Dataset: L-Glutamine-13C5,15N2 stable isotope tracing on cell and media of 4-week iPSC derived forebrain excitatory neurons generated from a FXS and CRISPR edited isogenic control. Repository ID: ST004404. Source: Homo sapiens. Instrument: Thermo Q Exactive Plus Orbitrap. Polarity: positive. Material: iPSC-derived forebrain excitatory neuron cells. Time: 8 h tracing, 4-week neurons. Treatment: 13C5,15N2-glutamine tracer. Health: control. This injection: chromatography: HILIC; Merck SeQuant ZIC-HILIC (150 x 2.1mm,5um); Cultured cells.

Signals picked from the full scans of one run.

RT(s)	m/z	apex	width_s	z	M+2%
199	174.113	2.5e5	26	-	-
199	137.107	1.3e5	71	-	-
199	108.081	1.1e5	80	-	-
199	148.043	1.0e5	16	-	-
199	120.102	9.2e4	22	-	-
199	228.146	9.1e4	64	-	-
199	124.039	8.7e4	78	-	-
199	150.078	8.0e4	16	-	-
199	186.222	6.3e4	113	-	-
199	96.056	6.2e4	23	-	-
199	178.098	6.2e4	22	-	-
199	168.101	5.9e4	9	-	-
199	163.087	5.8e4	19	-	-
199	194.129	5.2e4	14	-	-
199	268.104	5.1e4	12	-	-
199	170.129	4.3e4	23	-	-
201	118.087	8.3e5	215	1	-
201	170.118	2.9e5	41	-	-
201	250.093	1.8e5	15	-	-
201	128.107	1.8e5	29	-	-
201	123.092	1.5e5	62	-	-
201	438.206	1.3e5	29	-	-
201	126.103	1.3e5	59	-	-
201	121.076	1.0e5	65	-	-
201	550.628	9.3e4	72	-	-
201	167.118	7.7e4	59	-	-
201	182.093	7.5e4	75	-	-
201	185.129	7.3e4	70	-	-
201	150.066	6.5e4	57	-	-
201	150.091	6.4e4	65	-	-
201	128.090	5.8e4	51	-	-
201	115.070	5.5e4	51	-	-
201	141.077	5.5e4	19	-	-
201	182.118	5.1e4	6	-	-
201	173.092	5.0e4	12	-	-
202	86.097	8.0e5	67	-	-
202	96.081	5.2e5	174	-	-
202	290.102	1.2e5	22	-	-
202	153.066	1.1e5	48	-	-
202	102.055	1.1e5	80	-	-
